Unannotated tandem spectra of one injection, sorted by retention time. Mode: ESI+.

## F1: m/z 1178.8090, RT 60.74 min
{692.8845, 100.00}
{1017.0928, 71.99}
{1161.0414, 63.32}
{854.7758, 56.22}
{675.0129, 27.78}
{656.8094, 20.78}
{693.5135, 18.52}
{828.5984, 12.07}
{790.1219, 12.01}
{592.4486, 11.89}
{568.5369, 11.85}
{941.7488, 10.22}
{980.5962, 10.19}
{1000.5992, 8.95}
{540.7755, 8.94}
{1089.5240, 8.82}
{566.4319, 8.62}
{896.2548, 8.18}
{914.7683, 8.10}
{1137.4130, 7.84}
{632.5995, 7.70}
{605.7565, 7.65}
{647.4944, 7.55}
{645.1433, 7.51}
{640.1663, 7.42}
{999.1520, 7.23}
{460.0004, 7.15}
{1119.3717, 7.13}
{900.8804, 6.86}
{397.3016, 6.46}
{461.1020, 6.45}
{574.9037, 6.36}
{761.7804, 6.21}
{1147.0339, 6.01}
{686.5979, 5.85}
{775.6261, 5.63}

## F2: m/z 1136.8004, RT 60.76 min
{650.9128, 100.00}
{633.2102, 47.80}
{975.0980, 42.72}
{1051.3267, 41.09}
{742.4852, 39.70}
{1075.4923, 29.35}
{1066.2814, 29.32}
{813.0577, 27.86}
{1045.4255, 24.66}
{937.2328, 23.41}
{619.8638, 18.32}
{647.8970, 18.02}
{851.6520, 17.97}
{1119.2466, 17.41}
{1104.3296, 16.76}
{940.8077, 16.35}
{949.2396, 16.13}
{496.7199, 15.32}
{701.5093, 15.10}
{1126.2531, 15.04}
{734.0359, 14.27}
{945.3325, 14.09}
{900.8403, 13.77}
{822.8754, 13.65}
{989.9624, 13.55}
{394.7886, 13.21}
{711.2205, 13.11}
{388.2616, 12.82}
{1062.0861, 12.44}
{721.8153, 12.40}
{1009.1735, 12.23}
{1043.1111, 11.55}
{809.5757, 10.86}
{638.6980, 10.83}
{329.3036, 10.77}
{566.3168, 10.69}

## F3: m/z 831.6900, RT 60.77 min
{184.1628, 100.00}
{669.8745, 20.96}
{813.9808, 10.41}
{668.8971, 8.24}
{667.9126, 6.61}
{646.7409, 5.80}
{773.8280, 4.47}

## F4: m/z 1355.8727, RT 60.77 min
{1065.1040, 100.00}
{1338.2488, 21.84}
{761.0190, 17.64}
{772.6676, 13.32}
{791.2904, 12.77}
{972.1411, 12.26}
{577.9336, 10.86}
{751.8070, 10.36}
{1236.4413, 10.33}
{1269.5819, 9.39}
{413.6602, 8.53}
{866.2446, 7.82}
{837.4587, 7.59}
{523.4572, 7.45}
{815.8656, 7.17}
{1167.5137, 7.12}
{1180.2191, 6.99}
{1268.4948, 6.95}
{727.6685, 6.52}
{1032.2279, 6.49}
{1054.2573, 6.48}
{1267.7705, 6.48}
{1353.1853, 6.40}
{1328.7480, 6.27}
{1153.1528, 6.15}
{621.1884, 6.15}
{1312.6443, 6.14}
{1107.7987, 5.91}
{802.7222, 5.88}
{1349.7458, 5.75}
{657.0980, 5.55}
{722.7437, 5.54}
{1343.5968, 5.42}
{975.4135, 5.32}
{951.0476, 5.29}
{596.6778, 5.02}

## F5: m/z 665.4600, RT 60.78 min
{608.6384, 100.00}
{609.5417, 51.81}
{607.7829, 13.13}
{552.5388, 7.87}

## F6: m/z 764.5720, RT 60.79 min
{184.0732, 100.00}
{365.3411, 67.04}
{185.0768, 24.79}
{186.0776, 13.62}
{292.2997, 13.60}
{293.3031, 11.58}

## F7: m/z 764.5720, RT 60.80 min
{184.1665, 100.00}
{665.7615, 78.14}
{721.8323, 67.70}
{579.7396, 55.85}
{664.6440, 28.46}
{623.8613, 27.74}
{185.1392, 23.93}
{663.6626, 18.58}
{746.9423, 17.86}
{746.1299, 11.96}
{747.9277, 10.17}
{706.8032, 9.65}
{366.4183, 9.45}
{186.0503, 9.18}
{666.7329, 8.59}
{578.8204, 7.21}
{577.8021, 6.19}
{635.7264, 6.03}
{704.7755, 5.70}
{584.8160, 5.14}
{622.9219, 4.67}
{722.6471, 4.31}
{708.5103, 4.16}

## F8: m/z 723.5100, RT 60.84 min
{184.0732, 100.00}
{185.0764, 23.27}
{186.0786, 20.62}
{279.8986, 7.60}
{521.8695, 6.71}
{179.1372, 6.63}
{274.7581, 6.05}
{143.9454, 5.76}
{106.9074, 5.68}
{635.5483, 5.51}
{536.9615, 5.32}
{157.0392, 4.90}

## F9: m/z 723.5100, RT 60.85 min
{705.8926, 100.00}
{184.1635, 99.73}
{706.7017, 94.77}
{678.7191, 75.25}
{664.8306, 71.82}
{677.8082, 47.39}
{622.6541, 45.74}
{705.0643, 42.65}
{599.7400, 37.80}
{663.9424, 36.50}
{679.7501, 25.09}
{667.7896, 20.69}
{625.8926, 15.88}
{579.7734, 15.70}
{665.8142, 13.50}
{565.8829, 12.85}
{677.0342, 12.36}
{577.8917, 11.68}
{660.8916, 11.48}
{467.5043, 11.22}
{466.6648, 10.98}
{621.7692, 10.83}
{680.7917, 10.79}
{582.8672, 10.64}
{551.6898, 9.89}
{603.8446, 9.52}
{373.3668, 8.48}
{624.7970, 8.14}
{552.7737, 7.91}
{285.3002, 7.26}
{538.1547, 7.00}
{372.4077, 6.95}
{687.9797, 6.36}
{386.3837, 6.34}
{717.0607, 6.17}
{661.9982, 6.00}

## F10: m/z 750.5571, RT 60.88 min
{663.7412, 100.00}
{184.1629, 85.64}
{707.8564, 85.06}
{733.0629, 34.25}
{733.6742, 28.49}
{664.7100, 25.59}
{609.7834, 23.16}
{565.0176, 19.60}
{607.7375, 17.48}
{731.9980, 16.70}
{657.6162, 16.10}
{237.2580, 15.45}
{604.5349, 12.77}
{479.8822, 11.93}
{421.4447, 11.26}
{692.9500, 10.28}
{689.7484, 9.94}
{643.5662, 9.82}
{567.1208, 9.27}
{353.7051, 8.70}
{614.5898, 7.88}
{224.1409, 7.64}
{551.7582, 7.62}
{679.8429, 7.57}
{477.7803, 7.27}
{652.7417, 7.26}
{690.5953, 7.04}
{437.5230, 6.68}
{374.2099, 6.51}
{594.8053, 6.13}
{295.2921, 6.02}
{626.6028, 5.83}
{379.4574, 5.76}
{627.9478, 5.73}
{715.9846, 5.72}
{641.5525, 5.56}

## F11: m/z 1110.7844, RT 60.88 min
{625.0332, 100.00}
{1037.4674, 64.31}
{1093.1981, 62.89}
{550.6896, 48.83}
{663.6963, 48.80}
{987.5702, 46.61}
{983.9391, 42.63}
{528.6581, 35.18}
{998.2279, 34.74}
{787.0448, 30.76}
{933.0742, 29.88}
{586.3829, 28.39}
{476.8404, 28.25}
{1011.3048, 27.32}
{930.9832, 26.90}
{821.7830, 26.88}
{699.1462, 26.66}
{1069.0295, 26.03}
{701.4619, 25.51}
{666.7187, 25.42}
{755.1991, 22.89}
{1044.0374, 22.28}
{942.9523, 20.50}
{846.4146, 20.31}
{606.8511, 19.58}
{964.0452, 19.07}
{503.5543, 18.87}
{683.7787, 18.76}
{458.0655, 18.48}
{642.4380, 18.26}
{691.3809, 17.70}
{231.2509, 17.25}
{960.0421, 16.32}
{639.6130, 15.77}
{268.1136, 15.72}
{604.3557, 14.98}

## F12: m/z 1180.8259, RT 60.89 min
{695.0746, 100.00}
{1163.1512, 38.87}
{857.0983, 36.67}
{1018.8918, 26.93}
{498.6544, 26.86}
{1167.8215, 21.57}
{675.0472, 18.46}
{731.7224, 16.88}
{938.2955, 16.47}
{920.1399, 15.08}
{620.7570, 14.79}
{576.5859, 13.42}
{508.7051, 13.28}
{611.8696, 12.79}
{1151.3164, 12.72}
{597.7668, 12.43}
{245.1836, 11.27}
{1169.9814, 11.00}
{316.7487, 10.49}
{1047.4602, 10.28}
{578.6050, 10.25}
{1089.0327, 9.37}
{320.2926, 8.87}
{792.2078, 8.79}
{441.6685, 8.75}
{472.1566, 8.71}
{1105.5518, 8.47}
{1164.5002, 8.45}
{1071.5125, 8.29}
{587.5506, 8.25}
{517.6652, 8.11}
{456.7801, 8.09}
{776.3047, 8.03}
{1070.7761, 7.96}
{984.0597, 7.69}
{545.4326, 7.64}

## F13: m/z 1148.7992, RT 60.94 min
{1131.1499, 100.00}
{987.0608, 43.02}
{663.0005, 36.32}
{1117.3370, 36.04}
{562.4109, 26.57}
{644.9738, 25.58}
{527.3951, 25.55}
{534.4342, 19.25}
{467.7836, 18.49}
{479.9054, 18.25}
{1061.4668, 16.56}
{530.5638, 15.90}
{1119.3501, 15.81}
{812.7682, 14.95}
{631.9648, 13.82}
{926.7615, 13.53}
{542.5997, 13.44}
{1013.1578, 12.63}
{560.8175, 12.45}
{301.9971, 12.11}
{643.8102, 11.97}
{570.9014, 11.94}
{1090.8864, 11.32}
{382.6718, 11.08}
{470.1845, 11.08}
{503.3725, 10.91}
{492.0519, 10.54}
{569.5710, 9.86}
{660.9747, 9.86}
{853.8594, 9.23}
{546.4198, 8.62}
{1088.3823, 8.62}
{245.0078, 8.48}
{854.6918, 8.44}
{679.7719, 8.27}
{365.3085, 8.24}

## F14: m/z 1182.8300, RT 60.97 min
{1165.1918, 100.00}
{858.9401, 78.27}
{695.1139, 75.98}
{841.0228, 59.03}
{1021.2327, 56.08}
{696.8663, 50.51}
{1125.1766, 47.10}
{643.5988, 45.37}
{695.9903, 43.38}
{491.1590, 41.45}
{926.2219, 41.45}
{582.6262, 38.09}
{1123.5985, 37.46}
{564.1196, 36.16}
{1085.1761, 34.40}
{331.2687, 33.00}
{1053.7096, 32.75}
{410.7731, 32.44}
{499.4134, 31.37}
{867.1669, 30.53}
{674.1930, 30.48}
{710.4366, 30.41}
{903.5791, 30.10}
{519.8243, 29.82}
{819.0840, 29.08}
{1167.7236, 28.47}
{995.0781, 27.84}
{993.2847, 27.23}
{1121.0558, 27.18}
{397.8944, 26.95}
{816.1754, 25.10}
{383.1025, 24.81}
{686.1932, 24.11}
{688.0435, 23.19}
{312.0540, 23.13}
{334.8326, 22.58}

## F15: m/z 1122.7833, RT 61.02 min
{520.6235, 100.00}
{1105.3098, 93.80}
{422.1831, 50.63}
{420.7326, 45.87}
{536.3958, 40.19}
{636.9253, 38.96}
{640.8569, 35.35}
{228.1471, 34.28}
{618.8004, 33.79}
{430.3638, 32.98}
{1088.5811, 32.79}
{1119.7509, 32.15}
{349.4276, 31.96}
{944.3351, 31.93}
{617.8749, 30.44}
{635.9585, 29.30}
{1100.0767, 27.49}
{315.2656, 26.93}
{810.9124, 26.93}
{702.9724, 26.83}
{795.5940, 26.46}
{1013.4546, 26.46}
{1115.6920, 25.00}
{884.6940, 24.35}
{626.8864, 23.32}
{610.5656, 22.07}
{1096.4058, 22.06}
{589.0245, 21.80}
{791.3859, 21.29}
{876.8221, 21.28}
{396.9757, 20.30}
{318.0164, 20.03}
{335.2729, 19.38}
{666.2973, 19.14}
{235.1340, 18.91}
{637.8610, 18.82}

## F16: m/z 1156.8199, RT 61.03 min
{995.1642, 100.00}
{1139.1945, 63.63}
{994.3434, 62.91}
{833.1224, 49.20}
{670.9056, 43.22}
{669.9523, 37.21}
{727.7689, 33.30}
{309.2669, 32.02}
{787.9094, 29.79}
{556.7683, 29.59}
{520.5510, 28.37}
{1121.3904, 25.22}
{831.2408, 25.12}
{527.9388, 24.48}
{974.2872, 23.96}
{996.1346, 23.00}
{543.6097, 22.91}
{554.6211, 22.89}
{874.6066, 20.36}
{524.4656, 19.60}
{877.3864, 18.99}
{570.5570, 18.93}
{652.8818, 18.53}
{1066.8594, 17.44}
{884.3704, 17.20}
{1138.3784, 15.38}
{1032.8975, 15.15}
{654.3128, 14.99}
{886.6918, 14.96}
{908.4520, 14.69}
{567.8443, 14.34}
{317.8679, 13.70}
{982.2765, 13.61}
{668.7998, 13.60}
{815.5294, 13.22}
{730.7426, 13.17}

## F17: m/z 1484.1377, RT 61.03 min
{754.7860, 100.00}
{730.8508, 53.17}
{392.4253, 28.49}
{981.1783, 22.52}
{364.4337, 19.79}
{977.2114, 13.22}
{613.7974, 8.48}
{753.8409, 8.18}
{1436.5533, 7.86}
{589.9706, 4.03}

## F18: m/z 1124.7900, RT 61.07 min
{522.6564, 100.00}
{1107.1478, 51.66}
{629.7484, 49.24}
{550.7732, 45.36}
{1104.8678, 40.43}
{512.5441, 35.45}
{564.6887, 34.38}
{925.0641, 27.66}
{513.5481, 25.32}
{537.5634, 25.15}
{974.1119, 23.11}
{1089.2528, 20.87}
{639.0201, 20.51}
{351.3332, 20.01}
{456.0685, 19.53}
{1026.5568, 19.26}
{603.3248, 18.52}
{818.9980, 18.27}
{441.1885, 18.09}
{963.1436, 17.75}
{519.5947, 16.89}
{1096.2925, 16.71}
{741.6841, 16.20}
{1009.4127, 16.16}
{942.7092, 15.95}
{858.8096, 15.31}
{721.0750, 14.95}
{1005.9648, 13.64}
{931.2150, 13.49}
{1062.1033, 13.43}
{869.9659, 13.28}
{1029.6411, 13.01}
{686.1178, 12.65}
{887.6974, 12.65}
{1067.5627, 12.52}
{414.0762, 12.51}

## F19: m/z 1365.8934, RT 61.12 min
{1247.7968, 100.00}
{1363.4670, 73.93}
{1234.2129, 53.66}
{1163.0590, 41.43}
{1348.4482, 27.10}
{1331.4564, 25.20}
{658.1219, 24.15}
{1249.6031, 19.68}
{971.7942, 19.36}
{1188.0321, 18.77}
{996.9441, 18.16}
{880.2798, 17.55}
{1216.4779, 16.08}
{1305.1626, 15.19}
{607.1156, 14.55}
{755.9429, 14.47}
{355.9130, 14.10}
{1265.4449, 14.00}
{1261.1399, 13.93}
{786.4802, 13.76}
{1273.2648, 13.73}
{959.6177, 13.48}
{801.1783, 13.33}
{731.2048, 13.22}
{1346.7745, 12.93}
{1232.6216, 12.85}
{1235.7189, 12.49}
{1258.3877, 12.42}
{1347.6670, 12.04}
{355.2801, 11.78}
{825.1133, 11.73}
{1202.3726, 11.61}
{417.0642, 11.60}
{928.9598, 11.56}
{1291.1669, 11.52}
{546.3383, 11.33}

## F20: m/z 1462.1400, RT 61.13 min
{731.8492, 100.00}
{730.7974, 54.54}
{732.8489, 50.49}
{393.4728, 17.72}
{590.7874, 16.99}
{982.1335, 15.92}
{983.1469, 15.43}
{955.2284, 13.94}
{589.7931, 13.32}
{954.1053, 9.36}
{713.8643, 8.67}
{591.9080, 7.97}
{365.4376, 7.18}
{368.4225, 4.73}
{981.3367, 4.07}
{714.9083, 4.03}

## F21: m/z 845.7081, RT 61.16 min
{661.8207, 100.00}
{184.1015, 85.40}
{185.0297, 14.39}
{829.0245, 12.42}
{787.8662, 4.41}
{660.8298, 4.30}

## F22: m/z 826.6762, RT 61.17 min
{685.8682, 100.00}
{184.1915, 49.10}
{809.0243, 14.01}
{767.6653, 13.11}
{684.9232, 12.42}
{185.1844, 6.83}
{684.0253, 6.67}
{768.9504, 6.12}

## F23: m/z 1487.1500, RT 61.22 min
{756.8740, 100.00}
{757.8073, 83.89}
{730.7832, 55.96}
{731.8148, 42.65}
{390.4549, 33.74}
{1008.2311, 25.83}
{980.1229, 24.60}
{392.4397, 20.17}
{616.7896, 15.48}
{615.7936, 13.78}
{979.0377, 13.15}
{1007.3816, 13.05}
{589.8219, 12.04}
{391.4567, 11.79}
{590.8586, 10.82}
{418.4486, 8.27}
{339.4113, 6.40}
{733.0372, 5.85}
{755.9631, 5.85}
{983.3530, 4.96}
{1006.4742, 4.56}
{340.4104, 4.49}
{739.9614, 4.49}
{754.9464, 4.47}
{758.6748, 4.05}

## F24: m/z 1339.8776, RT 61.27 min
{772.9020, 100.00}
{975.2722, 66.16}
{1280.5575, 57.32}
{1322.5385, 57.03}
{1137.3884, 47.56}
{747.0013, 45.65}
{971.8322, 44.36}
{957.0424, 36.55}
{806.6542, 36.50}
{691.6354, 36.35}
{1321.0299, 35.11}
{343.2228, 34.64}
{1123.6636, 31.40}
{997.7987, 31.18}
{906.8872, 30.79}
{1279.2523, 29.81}
{1296.1599, 27.66}
{1077.3741, 27.37}
{788.9343, 27.29}
{1060.0229, 27.29}
{1116.2919, 27.15}
{774.8113, 26.00}
{1318.4879, 25.71}
{1118.0449, 25.15}
{1096.6934, 24.82}
{606.6464, 24.26}
{735.8361, 23.86}
{1240.1038, 23.82}
{1149.0286, 23.58}
{1115.1132, 22.55}
{1283.7113, 21.98}
{1173.7272, 21.50}
{364.2025, 21.26}
{1229.6047, 20.76}
{999.3743, 20.15}
{1212.1158, 19.40}

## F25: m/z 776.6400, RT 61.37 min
{184.0732, 100.00}
{185.0768, 20.79}
{652.5992, 14.37}
{186.0775, 7.13}

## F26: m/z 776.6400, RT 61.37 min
{652.8391, 100.00}
{184.1387, 78.47}
{185.1303, 14.23}
{733.7865, 4.87}

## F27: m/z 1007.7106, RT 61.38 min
{990.1816, 100.00}
{638.0391, 77.69}
{637.0043, 74.17}
{975.9845, 49.10}
{540.8915, 36.01}
{639.2515, 30.22}
{616.8098, 25.29}
{857.7312, 25.10}
{926.4841, 22.25}
{962.3527, 20.10}
{669.9855, 19.74}
{447.4730, 18.41}
{927.6237, 18.33}
{433.4814, 18.32}
{825.0132, 17.74}
{449.4277, 17.47}
{540.0763, 15.71}
{402.7911, 15.65}
{972.9818, 15.62}
{490.6552, 15.60}
{741.9410, 15.58}
{910.1467, 14.55}
{767.1185, 14.51}
{792.9686, 13.51}
{403.6753, 13.44}
{392.4705, 13.26}
{969.1244, 13.17}
{316.2761, 13.10}
{810.7686, 12.99}
{629.9314, 12.98}
{738.6504, 12.73}
{627.7251, 12.59}
{530.7468, 12.57}
{828.9843, 11.76}
{972.1393, 11.57}
{335.4137, 11.38}

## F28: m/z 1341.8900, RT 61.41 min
{1297.6005, 100.00}
{774.2057, 81.79}
{1213.0454, 40.94}
{689.5439, 40.43}
{1324.3173, 40.09}
{1271.2168, 37.89}
{482.2646, 37.06}
{1306.4075, 36.65}
{768.7373, 35.69}
{664.8032, 35.55}
{1051.2677, 31.05}
{1180.2417, 30.32}
{1212.1295, 28.88}
{1282.8278, 27.37}
{775.0952, 27.27}
{273.1585, 26.20}
{1329.3855, 26.15}
{861.7732, 25.98}
{735.8657, 25.73}
{1128.1801, 25.42}
{849.6046, 23.80}
{773.5884, 23.47}
{568.4730, 22.22}
{1292.8989, 22.18}
{1082.2495, 21.96}
{736.8615, 21.62}
{1205.8889, 21.61}
{886.5012, 21.57}
{1295.4430, 21.36}
{394.1964, 20.50}
{920.4332, 20.36}
{382.8002, 20.34}
{749.1011, 20.12}
{672.1030, 19.80}
{1276.7928, 19.48}
{1298.7971, 19.27}

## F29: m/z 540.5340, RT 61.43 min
{522.7209, 100.00}
{285.0424, 89.40}
{523.4902, 23.70}
{504.7359, 9.46}
{521.7869, 7.44}
{313.3126, 4.18}

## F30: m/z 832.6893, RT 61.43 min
{184.0731, 100.00}
{185.0767, 19.12}
{613.6098, 10.21}
{612.6070, 8.78}
{186.0777, 6.77}
{246.0882, 4.83}

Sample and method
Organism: Homo sapiens
Mass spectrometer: LTQ Orbitrap Velos
Study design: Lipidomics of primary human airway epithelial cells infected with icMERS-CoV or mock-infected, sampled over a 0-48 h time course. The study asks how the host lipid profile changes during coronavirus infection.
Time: 0 h
Method: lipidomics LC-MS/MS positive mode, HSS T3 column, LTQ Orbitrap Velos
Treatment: icMERS-CoV infection
Material: primary human airway epithelial cells
Data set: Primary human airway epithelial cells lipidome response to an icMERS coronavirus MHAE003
